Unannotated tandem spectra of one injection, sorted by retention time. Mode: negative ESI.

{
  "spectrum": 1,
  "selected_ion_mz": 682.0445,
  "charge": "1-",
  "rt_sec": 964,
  "x": [682.0374,453.0328,241.2175,88.8712,67.9915,61.0046,50.9647],
  "intensity": [100.0,97.4,31.6,34.2,27.7,75.4,26.4]
}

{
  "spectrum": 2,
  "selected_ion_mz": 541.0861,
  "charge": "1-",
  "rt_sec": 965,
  "x": [497.0950,421.9743,389.4002,324.7185,279.7452,275.8759,213.0140,212.9925,195.0231,143.0017],
  "intensity": [100.0,3.9,3.8,3.8,3.6,3.6,77.0,4.8,10.7,3.9]
}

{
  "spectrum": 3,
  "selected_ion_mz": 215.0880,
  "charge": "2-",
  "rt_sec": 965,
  "x": [218.9533,197.1167,195.0054,194.9874,182.8604,174.9998,166.9915,151.2125,128.9949,125.8726,101.5769,75.7677],
  "intensity": [41.0,23.4,30.7,100.0,20.1,22.2,69.8,17.6,26.4,27.3,21.3,17.7]
}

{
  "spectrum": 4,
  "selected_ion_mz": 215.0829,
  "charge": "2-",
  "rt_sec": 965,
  "x": [196.3691,195.0060,194.9873,187.2443,182.8589,179.9236,166.9923,148.7012,128.9953,125.8719,116.9949,61.0148,61.0115],
  "intensity": [12.3,20.6,100.0,13.1,21.8,14.9,41.3,12.0,37.4,16.8,15.5,26.1,22.2]
}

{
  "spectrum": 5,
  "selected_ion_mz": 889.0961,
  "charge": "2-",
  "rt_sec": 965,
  "x": [1520.4584,1128.2017,775.0014,317.6580,227.2009],
  "intensity": [21.1,21.0,18.7,19.9,100.0]
}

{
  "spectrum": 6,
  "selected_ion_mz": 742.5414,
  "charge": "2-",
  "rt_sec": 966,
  "x": [381.2474,279.2328,277.2940,198.1630,61.0070],
  "intensity": [55.7,100.0,46.7,48.7,81.1]
}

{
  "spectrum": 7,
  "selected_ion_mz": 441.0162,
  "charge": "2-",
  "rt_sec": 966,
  "x": [441.0172,302.2374,291.8391,144.9642,96.9591,76.6110,67.2600,61.0077,56.3118],
  "intensity": [100.0,11.4,6.1,6.5,16.9,5.7,5.5,13.6,5.1]
}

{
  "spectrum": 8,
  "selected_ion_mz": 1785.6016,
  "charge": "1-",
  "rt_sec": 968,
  "x": [1421.9473,604.7950,536.2161,357.7557,307.5046,216.0498,171.2154,128.9088],
  "intensity": [23.5,21.5,23.2,20.9,22.4,100.0,21.5,20.2]
}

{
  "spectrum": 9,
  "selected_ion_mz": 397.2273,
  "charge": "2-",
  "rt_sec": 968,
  "x": [397.2276,376.9820,302.2323,290.9866,216.0452,216.0064,153.2863,132.6307,119.0145,96.9592,77.5015,76.5476,61.0062],
  "intensity": [100.0,7.2,16.2,8.6,11.9,7.0,6.8,6.8,6.4,35.0,6.4,6.4,8.2]
}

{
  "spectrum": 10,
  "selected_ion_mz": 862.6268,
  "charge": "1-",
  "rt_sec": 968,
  "x": [790.4781,315.7380,302.1784,188.9404,61.0101,61.0069],
  "intensity": [43.7,47.0,44.6,47.6,47.6,100.0]
}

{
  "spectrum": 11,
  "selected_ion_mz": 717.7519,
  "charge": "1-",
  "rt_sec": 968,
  "x": [717.7529,356.2123,61.0057,61.0028,54.9058],
  "intensity": [77.1,68.1,100.0,68.5,55.4]
}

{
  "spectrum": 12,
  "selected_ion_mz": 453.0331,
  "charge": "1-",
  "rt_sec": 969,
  "x": [453.0343,213.0141,144.1167,143.0104,61.0088,57.9920,55.9484],
  "intensity": [100.0,45.2,6.6,25.0,13.0,6.1,6.3]
}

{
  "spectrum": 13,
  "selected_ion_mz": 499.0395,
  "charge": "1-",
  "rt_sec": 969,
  "x": [453.0343,433.9769,217.2220,213.0127,181.2034,65.9345],
  "intensity": [100.0,17.2,44.1,19.1,16.2,13.9]
}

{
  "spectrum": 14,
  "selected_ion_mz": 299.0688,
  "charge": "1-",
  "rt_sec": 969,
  "x": [299.0685,278.9847,257.0215,253.2542,217.1975,213.0155,202.2144,195.8163,148.1494,115.1238],
  "intensity": [47.0,45.4,100.0,5.1,18.6,8.6,4.8,4.8,4.2,5.2]
}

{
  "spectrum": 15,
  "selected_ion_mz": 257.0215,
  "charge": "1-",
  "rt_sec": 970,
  "x": [236.9964,228.9880,216.9903,213.0139,198.1572,193.0078,192.9876,173.9000,140.9945,137.1514,61.0152],
  "intensity": [14.9,15.7,28.6,100.0,7.7,11.0,9.0,8.6,9.5,8.9,16.6]
}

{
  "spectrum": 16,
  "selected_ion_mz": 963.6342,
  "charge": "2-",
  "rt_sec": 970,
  "x": [849.5129,780.7164,622.3993,596.1528,418.0440,378.7501,227.2012,214.9537,214.9278,210.0167,177.7911,164.1476],
  "intensity": [23.8,17.4,17.3,18.2,15.9,17.1,54.6,32.8,100.0,78.5,16.3,17.3]
}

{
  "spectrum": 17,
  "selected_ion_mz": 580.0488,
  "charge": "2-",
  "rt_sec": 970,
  "x": [580.0505,367.0352,277.4280,218.4581,214.9423,214.9162,181.4824,134.1105,120.8718,111.1824,62.5314,60.9624,60.9596,53.0428],
  "intensity": [100.0,13.4,4.3,4.3,18.1,21.4,4.9,4.0,4.0,4.4,4.0,4.2,9.2,4.5]
}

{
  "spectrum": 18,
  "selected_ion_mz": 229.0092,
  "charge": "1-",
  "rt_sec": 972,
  "x": [229.0090],
  "intensity": [100.0]
}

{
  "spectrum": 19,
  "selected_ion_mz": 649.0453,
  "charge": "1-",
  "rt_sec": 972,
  "x": [649.0447,435.0184,385.8618,282.0464,61.0100,61.0071,50.9072],
  "intensity": [100.0,20.6,12.7,12.1,13.0,21.8,12.6]
}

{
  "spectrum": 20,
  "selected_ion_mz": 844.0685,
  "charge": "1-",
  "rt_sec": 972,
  "x": [640.0043,585.9985,274.9501,217.2532,217.2295,163.8630,102.8596],
  "intensity": [39.1,45.0,45.6,100.0,75.2,39.0,44.7]
}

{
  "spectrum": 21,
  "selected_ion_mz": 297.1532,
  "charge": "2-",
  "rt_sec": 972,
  "x": [297.1528,292.9039,285.8000,276.9907,256.9843,248.9949,228.9886,217.2280,190.9918,184.0175,183.0109,157.8376,146.3978,112.9849],
  "intensity": [100.0,2.0,2.2,6.6,7.5,2.0,3.6,6.3,2.4,1.9,11.1,2.0,2.0,1.9]
}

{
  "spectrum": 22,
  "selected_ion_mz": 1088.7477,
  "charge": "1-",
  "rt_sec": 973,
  "x": [1088.7513,893.6318,665.3315,595.4431,508.3539,299.2082,256.2024,214.1567,197.1294,186.1248,163.1095,155.0819,143.1175,127.0508],
  "intensity": [100.0,58.0,12.9,10.9,18.3,17.5,23.9,13.9,45.6,15.8,11.3,37.8,27.9,10.7]
}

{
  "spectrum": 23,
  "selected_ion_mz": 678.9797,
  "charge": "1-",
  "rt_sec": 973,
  "x": [678.9768,490.4325,394.6603,389.4010,314.9866,217.0277,166.9919,107.9885,76.8825,69.0760],
  "intensity": [15.4,4.6,4.0,4.4,14.1,14.2,100.0,3.6,3.5,5.0]
}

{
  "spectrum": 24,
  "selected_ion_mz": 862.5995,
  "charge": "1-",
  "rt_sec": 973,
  "x": [482.5595,380.8418,213.0125,153.0499,152.1634,61.0155],
  "intensity": [48.3,51.8,100.0,47.8,47.0,81.4]
}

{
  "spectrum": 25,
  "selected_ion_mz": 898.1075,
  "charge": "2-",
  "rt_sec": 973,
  "x": [678.9736,624.4057,524.1485,432.0731,302.2368,263.6217,227.2023,207.5675,158.9240],
  "intensity": [21.8,21.2,20.9,28.4,47.6,22.9,100.0,18.0,32.0]
}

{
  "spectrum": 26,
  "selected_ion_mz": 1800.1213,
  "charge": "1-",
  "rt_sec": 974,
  "x": [1800.1302,734.4314,400.1314,330.0111,324.7192,261.7660,141.0674],
  "intensity": [100.0,41.2,40.9,34.6,36.5,35.2,32.1]
}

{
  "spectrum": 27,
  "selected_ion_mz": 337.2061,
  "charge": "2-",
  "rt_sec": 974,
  "x": [337.2061,316.9798,302.1917,296.9961,266.9852,216.6898,216.6576,168.5637,164.7533,121.1145,96.9590,61.0080,56.8469,53.2223],
  "intensity": [100.0,18.8,7.6,7.7,7.4,4.1,3.6,3.6,3.9,3.6,30.3,5.3,3.5,3.8]
}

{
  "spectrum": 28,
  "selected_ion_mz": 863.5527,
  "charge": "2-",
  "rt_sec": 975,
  "x": [435.0234,370.0984,278.9881,228.6583,216.9013,213.0132,203.0312,202.6284,158.7562,144.3422,121.9390,60.8930,60.7375],
  "intensity": [30.5,21.8,20.3,24.8,100.0,63.0,21.4,21.6,23.6,21.3,21.7,19.9,30.7]
}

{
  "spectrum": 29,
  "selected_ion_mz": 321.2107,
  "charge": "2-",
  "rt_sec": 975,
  "x": [321.2101,300.9906,280.9824,254.9865,250.5430,240.9868,216.8877,204.9897,96.9590,78.8695,63.8153,60.7359],
  "intensity": [100.0,9.3,3.2,7.5,2.5,3.4,10.9,3.3,49.7,2.1,2.5,3.7]
}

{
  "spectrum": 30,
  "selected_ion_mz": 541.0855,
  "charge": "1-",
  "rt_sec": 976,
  "x": [497.0951,351.9700,257.0049,246.2003,214.0193,213.0140,195.0228,144.9638,91.9872],
  "intensity": [100.0,3.3,3.4,3.3,3.4,73.9,7.8,4.1,3.1]
}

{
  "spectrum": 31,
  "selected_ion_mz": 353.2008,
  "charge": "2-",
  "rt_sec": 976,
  "x": [353.2007,332.9865,314.4853,302.1942,293.1792,266.9872,216.5328,216.4979,122.9744,96.9590,89.3892,79.9567],
  "intensity": [100.0,3.9,2.6,5.8,3.4,4.1,2.7,4.5,2.9,38.6,2.2,3.2]
}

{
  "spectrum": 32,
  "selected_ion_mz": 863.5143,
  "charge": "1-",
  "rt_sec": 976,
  "x": [640.2411,506.9047,218.8450,213.0139,153.0468,83.1016],
  "intensity": [36.4,31.5,100.0,87.1,28.4,30.7]
}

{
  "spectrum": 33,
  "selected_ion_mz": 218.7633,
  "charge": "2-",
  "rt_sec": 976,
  "x": [198.9997,198.9817,178.9916,170.9866,154.9922,132.9905,106.1620,90.0591,88.9997,79.6635,75.3716,66.5042,61.0089,61.0057],
  "intensity": [55.1,100.0,44.1,34.6,21.2,29.2,19.4,13.9,16.2,15.8,16.2,16.4,25.0,35.8]
}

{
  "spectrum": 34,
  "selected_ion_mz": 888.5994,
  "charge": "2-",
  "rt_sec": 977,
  "x": [652.3906,434.5064,366.0070,249.1319,227.2015,224.5943,207.6595],
  "intensity": [28.0,22.6,22.1,20.3,100.0,20.3,20.8]
}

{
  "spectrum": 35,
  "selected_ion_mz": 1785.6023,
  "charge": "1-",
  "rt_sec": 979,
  "x": [1180.0255,1135.7833,539.4489,526.2410,479.7043],
  "intensity": [72.2,73.1,100.0,64.1,67.3]
}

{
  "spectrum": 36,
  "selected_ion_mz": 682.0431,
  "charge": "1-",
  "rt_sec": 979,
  "x": [682.0408,657.4497,610.3555,532.2921,453.0315,427.2538,259.7205,216.0598,216.0348,213.0136,143.0108],
  "intensity": [51.6,29.3,25.6,26.3,100.0,26.7,25.0,40.9,81.7,57.8,38.2]
}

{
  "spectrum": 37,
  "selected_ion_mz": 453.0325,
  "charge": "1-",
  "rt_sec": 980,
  "x": [453.0346,302.2333,239.0098,213.0143,143.0105,112.9842,96.9596,61.0078,61.0046,60.9648,60.8969],
  "intensity": [100.0,13.9,6.7,55.1,26.2,11.8,6.9,9.0,8.1,6.3,7.0]
}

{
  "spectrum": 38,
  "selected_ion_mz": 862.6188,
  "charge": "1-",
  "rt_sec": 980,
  "x": [839.9409,213.0142,91.0929,61.0669],
  "intensity": [70.4,100.0,55.5,64.1]
}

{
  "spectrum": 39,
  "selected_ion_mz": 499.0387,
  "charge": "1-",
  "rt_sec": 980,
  "x": [453.0335,326.6874,307.2931,230.7826,217.2223,213.0143,166.9046,92.9578],
  "intensity": [100.0,11.8,13.0,11.8,37.9,14.7,11.7,12.6]
}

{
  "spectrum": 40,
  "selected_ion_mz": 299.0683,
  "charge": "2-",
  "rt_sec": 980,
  "x": [299.0688,278.9841,257.0216,238.9932,226.4963,220.2726,217.2099,213.0138,128.8219,95.3058,81.3595,71.4469,70.3393,60.7178],
  "intensity": [50.7,53.3,100.0,9.5,5.9,4.9,21.7,12.7,5.0,5.4,5.2,4.7,5.4,7.6]
}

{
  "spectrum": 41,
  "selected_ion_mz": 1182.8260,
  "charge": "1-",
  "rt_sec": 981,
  "x": [1044.8431,1043.4611,430.5246,217.9518,197.1287,169.0580,109.9675],
  "intensity": [32.7,33.0,27.6,100.0,32.1,26.4,25.9]
}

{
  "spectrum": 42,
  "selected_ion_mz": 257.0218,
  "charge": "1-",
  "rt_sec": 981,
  "x": [257.0209,216.9882,213.0140,188.9971,186.0139,140.9954,118.9319,105.0501,92.9950,72.8792,65.9676,61.0102],
  "intensity": [45.8,21.7,100.0,9.0,9.3,8.7,7.8,8.3,13.6,7.4,8.1,14.8]
}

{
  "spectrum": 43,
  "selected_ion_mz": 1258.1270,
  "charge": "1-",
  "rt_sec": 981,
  "x": [805.2637,493.5921,425.2648,357.9897,302.2348,279.7936,113.0649],
  "intensity": [65.0,64.9,75.2,73.2,100.0,63.7,58.3]
}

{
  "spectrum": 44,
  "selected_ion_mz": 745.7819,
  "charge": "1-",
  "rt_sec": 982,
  "x": [119.8539,114.0149,103.1271,88.0898,61.0056],
  "intensity": [46.9,52.0,44.6,40.1,100.0]
}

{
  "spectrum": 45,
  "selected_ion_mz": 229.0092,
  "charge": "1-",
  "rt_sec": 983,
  "x": [229.0091],
  "intensity": [100.0]
}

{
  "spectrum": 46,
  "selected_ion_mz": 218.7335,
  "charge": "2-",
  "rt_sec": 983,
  "x": [198.9998,198.9818,190.9923,178.9919,170.9869,142.8654,132.9904,104.9943,103.0596,61.0070,53.3628],
  "intensity": [59.2,100.0,39.0,49.3,49.5,23.5,22.4,24.8,23.1,46.8,20.5]
}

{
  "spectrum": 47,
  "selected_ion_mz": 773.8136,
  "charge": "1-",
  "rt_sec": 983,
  "x": [332.2613,317.2968,287.3547,113.8827,66.0341,61.0166,61.0133],
  "intensity": [79.7,67.7,79.6,59.8,63.9,92.0,100.0]
}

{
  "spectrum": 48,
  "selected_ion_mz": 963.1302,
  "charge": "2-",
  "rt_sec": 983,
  "x": [1784.8164,849.0247,693.9648,245.4482,227.2013,225.1856,210.0171,175.7718],
  "intensity": [28.8,44.3,26.0,24.1,100.0,30.0,71.3,27.6]
}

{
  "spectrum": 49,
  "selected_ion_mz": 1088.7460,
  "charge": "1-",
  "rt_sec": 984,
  "x": [1088.7417,907.8685,893.6177,705.9808,508.3472,487.2867,479.9265,256.2031,225.1609,197.1288,186.1251,155.0824,143.1184,101.0714],
  "intensity": [36.5,21.6,32.7,23.4,25.6,23.1,22.8,35.0,25.6,100.0,31.8,55.9,60.3,22.9]
}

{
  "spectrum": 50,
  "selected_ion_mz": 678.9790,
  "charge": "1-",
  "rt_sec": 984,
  "x": [678.9793,314.9858,217.0489,217.0265,166.9917],
  "intensity": [12.5,16.5,5.4,10.7,100.0]
}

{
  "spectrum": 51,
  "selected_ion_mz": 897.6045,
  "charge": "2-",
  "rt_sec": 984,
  "x": [1142.7880,783.4952,302.2373,262.1799,227.2018,158.9250,127.9143],
  "intensity": [35.7,55.2,69.7,33.9,100.0,39.1,34.4]
}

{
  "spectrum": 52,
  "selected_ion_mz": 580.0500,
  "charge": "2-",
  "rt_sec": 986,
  "x": [580.0489,367.0341,296.8952,287.7127,217.2437,148.0259,146.5015,118.0802],
  "intensity": [100.0,11.3,5.2,5.7,18.6,5.0,5.7,4.6]
}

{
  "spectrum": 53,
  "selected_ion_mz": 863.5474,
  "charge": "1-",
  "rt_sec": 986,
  "x": [703.5317,411.1666,291.3328,213.0137,61.0074],
  "intensity": [46.8,46.7,40.4,100.0,79.7]
}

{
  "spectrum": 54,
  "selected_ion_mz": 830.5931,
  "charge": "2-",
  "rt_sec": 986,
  "x": [302.1932,279.2330,234.6645,199.4928,136.9464,133.4427,61.0033],
  "intensity": [100.0,81.0,55.2,54.3,61.0,56.0,94.4]
}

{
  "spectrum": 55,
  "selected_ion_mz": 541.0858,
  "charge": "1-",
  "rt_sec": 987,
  "x": [503.5264,497.0962,391.0063,367.8835,213.0139,195.0234,160.9066,101.0220,98.1039],
  "intensity": [3.2,100.0,3.1,3.0,87.6,7.3,3.2,3.1,3.5]
}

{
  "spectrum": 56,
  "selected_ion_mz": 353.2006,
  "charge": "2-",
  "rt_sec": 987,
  "x": [359.7251,353.2004,312.9894,302.2405,302.1711,266.9848,229.9864,216.9884,216.4870,162.8907,115.1213,96.9590,94.6864,61.0074],
  "intensity": [3.3,100.0,4.3,3.4,3.4,4.2,2.9,3.8,5.5,3.2,3.7,40.0,2.9,3.6]
}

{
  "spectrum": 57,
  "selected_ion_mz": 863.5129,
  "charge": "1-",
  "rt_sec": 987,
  "x": [851.6387,826.0535,218.9370,213.0142,131.1572,79.8999],
  "intensity": [45.8,38.8,100.0,76.8,36.9,37.1]
}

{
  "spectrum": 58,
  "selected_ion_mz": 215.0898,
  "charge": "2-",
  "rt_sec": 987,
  "x": [218.9352,194.9875,175.8564,166.9920,153.1272,128.9946,125.8720,96.3802,78.1173,74.8956,65.2218,60.6558],
  "intensity": [37.3,100.0,13.6,68.0,17.0,43.3,28.5,13.9,13.8,14.1,16.3,22.0]
}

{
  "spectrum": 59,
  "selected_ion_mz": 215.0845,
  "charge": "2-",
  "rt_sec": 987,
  "x": [218.9270,195.0070,194.9873,182.8589,166.9923,151.8144,146.0742,112.1518,83.8716,80.6633,80.0346,69.2417,69.0334,60.6545],
  "intensity": [53.9,40.3,100.0,37.2,68.0,19.8,17.3,16.0,16.4,15.4,16.0,16.8,18.3,24.3]
}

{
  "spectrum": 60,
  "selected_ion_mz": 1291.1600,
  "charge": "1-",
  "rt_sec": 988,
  "x": [1080.6862,713.5900,503.3611,472.2840,184.8545,138.8264,99.0255],
  "intensity": [71.5,100.0,72.1,67.4,54.5,65.2,60.2]
}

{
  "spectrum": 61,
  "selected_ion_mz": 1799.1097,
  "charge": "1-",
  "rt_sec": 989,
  "x": [1457.7676,1279.8445,257.2047,216.8952,176.9352,158.9250,150.7288,127.4179],
  "intensity": [25.6,23.9,21.3,100.0,24.4,41.2,22.2,19.4]
}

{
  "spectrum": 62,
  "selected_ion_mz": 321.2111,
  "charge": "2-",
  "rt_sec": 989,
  "x": [321.2107,300.9892,282.1732,280.9831,272.9963,254.9873,252.9863,243.6499,216.8990,216.8729,166.2599,96.9591,60.9768,60.7355],
  "intensity": [100.0,6.1,3.2,3.3,3.4,5.5,3.2,2.4,5.4,6.6,2.8,47.6,2.5,3.8]
}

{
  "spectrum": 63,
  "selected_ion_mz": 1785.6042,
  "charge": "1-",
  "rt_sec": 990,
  "x": [539.4478,317.4661,289.2793,227.3751,192.1198,166.9600],
  "intensity": [100.0,46.8,39.6,43.1,41.4,38.2]
}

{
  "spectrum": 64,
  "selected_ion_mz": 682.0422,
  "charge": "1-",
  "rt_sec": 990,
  "x": [682.0441,583.3391,557.1450,453.0331,290.3626,213.0131,61.0075],
  "intensity": [50.8,30.5,30.7,100.0,29.0,68.8,62.1]
}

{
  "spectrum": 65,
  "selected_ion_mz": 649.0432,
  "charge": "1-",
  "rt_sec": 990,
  "x": [649.0452,461.9617,435.0206,302.1964,273.0583,257.2336,151.1187],
  "intensity": [100.0,11.1,37.1,15.3,12.3,13.0,10.9]
}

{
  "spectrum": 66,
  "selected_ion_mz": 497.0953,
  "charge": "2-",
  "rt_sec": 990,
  "x": [497.0962,301.5255,256.5154,231.0249,215.2914,213.0144,195.0226,143.6319,106.7372,90.7140,61.4500,60.8820,52.9984,52.3014],
  "intensity": [74.5,7.3,6.5,8.0,40.3,100.0,9.3,6.3,6.5,6.9,6.5,10.3,5.5,7.3]
}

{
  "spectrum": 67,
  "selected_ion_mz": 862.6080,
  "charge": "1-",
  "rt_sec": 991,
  "x": [662.2809,548.4384,324.2535,213.0149],
  "intensity": [92.3,99.9,100.0,93.6]
}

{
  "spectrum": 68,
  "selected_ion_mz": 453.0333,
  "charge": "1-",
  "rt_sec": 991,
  "x": [453.0343,321.1858,217.2344,217.2107,213.0139,143.0106,112.9847,89.9035],
  "intensity": [100.0,6.2,12.1,22.8,45.7,18.2,12.3,5.6]
}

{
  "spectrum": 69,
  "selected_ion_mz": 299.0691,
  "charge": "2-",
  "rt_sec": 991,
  "x": [299.0675,281.2115,279.5197,278.9840,258.9994,257.0216,253.2505,238.9914,222.9184,216.0590,216.0338,213.3222,213.0143,60.7964],
  "intensity": [36.1,4.6,4.3,47.0,6.1,100.0,4.6,4.7,4.5,6.1,15.9,4.6,9.8,8.3]
}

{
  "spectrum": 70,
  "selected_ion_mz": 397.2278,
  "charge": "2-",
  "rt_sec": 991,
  "x": [397.2271,376.9892,357.5543,339.2017,313.7801,290.9851,216.0403,133.2283,123.6905,105.4971,96.9591,77.4648,76.8835,60.7957],
  "intensity": [100.0,6.9,7.1,8.9,6.5,7.1,37.5,6.7,8.3,6.5,33.5,6.6,7.0,14.8]
}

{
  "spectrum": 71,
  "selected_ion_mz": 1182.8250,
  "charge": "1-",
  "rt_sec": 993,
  "x": [1182.8193,1038.4475,987.6998,704.7542,622.2328,600.2941,288.3293,217.9468,136.0639,125.8744,86.9451],
  "intensity": [93.1,38.1,47.8,39.3,32.0,35.5,36.7,100.0,34.5,36.9,25.8]
}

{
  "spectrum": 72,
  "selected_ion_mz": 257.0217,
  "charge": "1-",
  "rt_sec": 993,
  "x": [236.9974,228.9890,217.0095,216.9886,213.0139,209.0029,61.0068],
  "intensity": [20.7,22.6,9.6,31.1,100.0,10.5,16.7]
}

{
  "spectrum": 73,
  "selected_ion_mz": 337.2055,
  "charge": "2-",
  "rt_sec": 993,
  "x": [337.2070,316.9844,296.9964,266.9877,263.6382,217.3190,101.3928,96.9591,68.2401,60.7149,59.7461,56.9132],
  "intensity": [100.0,12.0,5.9,9.5,3.6,14.0,3.4,34.8,3.9,5.3,3.3,3.5]
}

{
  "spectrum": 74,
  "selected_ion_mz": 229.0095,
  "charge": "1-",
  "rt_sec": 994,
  "x": [229.0091],
  "intensity": [100.0]
}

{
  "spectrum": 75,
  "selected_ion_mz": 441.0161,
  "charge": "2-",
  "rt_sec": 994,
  "x": [441.0162,119.0801,105.9595,96.9590,96.6287,85.5602,75.3632,61.0171,61.0140,58.9781],
  "intensity": [100.0,6.2,5.0,15.0,5.4,4.8,5.6,7.1,8.9,6.3]
}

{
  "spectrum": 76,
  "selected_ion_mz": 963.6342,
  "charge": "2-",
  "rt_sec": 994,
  "x": [849.5451,227.2017,225.1861,210.0169],
  "intensity": [33.0,85.6,38.0,100.0]
}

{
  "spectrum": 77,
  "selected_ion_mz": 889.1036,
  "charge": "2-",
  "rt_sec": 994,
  "x": [652.3869,548.9047,460.3551,374.0054,323.9847,302.2337,254.5541,253.5408,227.2011,158.9843,143.0769],
  "intensity": [21.5,21.7,21.7,20.7,23.4,41.1,21.8,21.9,100.0,19.4,17.6]
}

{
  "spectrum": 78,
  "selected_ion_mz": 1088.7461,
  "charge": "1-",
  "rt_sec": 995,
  "x": [1088.7421,893.6348,823.4742,703.1806,415.2569,299.2077,256.2033,218.1887,197.1284,186.1234,155.0812,143.1180],
  "intensity": [58.8,53.6,29.7,33.0,31.3,27.9,47.0,26.8,100.0,45.9,72.5,63.4]
}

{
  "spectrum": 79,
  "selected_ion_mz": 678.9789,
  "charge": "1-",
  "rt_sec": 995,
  "x": [678.9788,676.3799,314.9867,217.0427,166.9921,150.1648,75.0230],
  "intensity": [16.7,5.1,15.2,16.0,100.0,4.7,5.5]
}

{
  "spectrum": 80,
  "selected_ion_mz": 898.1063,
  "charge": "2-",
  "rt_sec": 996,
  "x": [784.0029,679.9021,679.4059,227.2025,213.5233,185.3897,177.5052,165.8244,158.9252],
  "intensity": [23.1,21.3,43.7,100.0,20.0,22.1,20.2,17.9,24.2]
}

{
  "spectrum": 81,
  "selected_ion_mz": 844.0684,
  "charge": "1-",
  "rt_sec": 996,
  "x": [384.1407,302.1889,296.1747,147.1709,84.9222,61.0048],
  "intensity": [41.7,89.3,42.7,39.0,46.9,100.0]
}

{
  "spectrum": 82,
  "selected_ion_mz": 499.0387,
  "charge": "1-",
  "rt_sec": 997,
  "x": [497.0770,466.7007,453.0313,450.3769,438.9783,229.8801,213.0139,203.7936,64.8912,61.0075,54.0795],
  "intensity": [16.4,17.1,100.0,18.3,19.0,17.6,29.4,16.7,13.5,39.7,16.4]
}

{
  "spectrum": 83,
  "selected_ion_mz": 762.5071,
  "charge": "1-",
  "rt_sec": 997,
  "x": [678.3061,480.1430,218.8468,209.1482,177.2206,57.9679],
  "intensity": [44.4,51.4,100.0,58.8,53.0,39.7]
}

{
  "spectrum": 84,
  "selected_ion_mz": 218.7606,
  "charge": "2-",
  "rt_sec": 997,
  "x": [198.9997,198.9818,190.9914,178.9921,172.5847,170.9870,155.8012,155.7840,145.5812,132.9887,79.7501,60.6590,60.6559,54.3638],
  "intensity": [46.6,100.0,16.7,48.4,16.6,33.0,16.3,20.5,16.5,24.0,15.2,16.8,21.4,16.8]
}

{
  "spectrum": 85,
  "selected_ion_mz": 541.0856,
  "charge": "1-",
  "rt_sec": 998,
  "x": [497.0956,257.0039,215.0816,213.0140,195.0232,144.9637,61.0083],
  "intensity": [100.0,4.8,11.0,72.8,8.1,4.0,5.1]
}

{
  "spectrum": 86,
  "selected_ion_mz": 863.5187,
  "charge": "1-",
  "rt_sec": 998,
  "x": [634.5907,531.1467,407.0759,213.0139,201.2487,195.0661,149.1789,141.0779],
  "intensity": [43.9,33.4,32.9,100.0,35.6,35.4,32.2,32.0]
}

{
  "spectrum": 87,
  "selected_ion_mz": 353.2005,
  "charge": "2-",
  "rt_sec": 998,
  "x": [353.2005,312.9911,310.0832,289.3066,266.9853,264.9938,247.3610,218.9422,146.6070,96.9590,71.7990,58.3925],
  "intensity": [100.0,5.5,3.2,3.1,4.7,2.9,2.7,6.9,2.7,36.2,2.5,2.3]
}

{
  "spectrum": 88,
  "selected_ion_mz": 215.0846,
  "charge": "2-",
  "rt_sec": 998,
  "x": [195.0056,194.9869,182.8592,166.9917,153.1263,129.3794,128.9949,125.8726,116.9949,65.6151,61.0068],
  "intensity": [30.2,100.0,18.7,83.9,18.2,17.8,34.4,25.1,29.4,15.5,39.0]
}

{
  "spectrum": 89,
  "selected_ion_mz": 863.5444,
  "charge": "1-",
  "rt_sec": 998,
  "x": [682.0414,580.0518,435.0231,405.0172,387.0249,367.0180,347.0131,327.0057,257.0048,214.0180,213.0143,193.0086,173.0017,61.0052],
  "intensity": [6.3,6.6,28.9,3.9,7.1,17.2,12.7,4.7,6.3,4.8,100.0,10.0,4.1,4.6]
}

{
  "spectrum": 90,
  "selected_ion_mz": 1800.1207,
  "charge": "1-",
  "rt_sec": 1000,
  "x": [1746.0715,1700.3615,938.9551,639.1002,631.7222,469.1579,229.0098,158.9241,146.8858],
  "intensity": [84.7,100.0,87.2,76.3,72.3,92.7,85.7,79.5,67.3]
}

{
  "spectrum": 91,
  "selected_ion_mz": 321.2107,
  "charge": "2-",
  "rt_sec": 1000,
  "x": [321.2103,300.9913,293.4525,280.9816,272.9955,254.9866,216.8880,216.8664,118.5261,96.9590,66.6989,61.2769,60.7350,50.7644],
  "intensity": [100.0,8.6,2.7,3.1,3.4,5.2,11.4,2.7,2.5,41.7,2.5,2.8,4.7,2.5]
}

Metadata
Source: Mus musculus
Instrument: Thermo Q Exactive HF-X Orbitrap
Preparation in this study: Flash-frozen liver crushed, extracted with water/methanol/MTBE with EquiSplash internal standard, reconstituted in IPA; RP C18 BEH LC, positive/negative switching, top 5 DDA on Q Exactive.
Method: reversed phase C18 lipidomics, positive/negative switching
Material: liver
Strain: C57BL/6J
Genotype: p53 K316P mutant
Extract: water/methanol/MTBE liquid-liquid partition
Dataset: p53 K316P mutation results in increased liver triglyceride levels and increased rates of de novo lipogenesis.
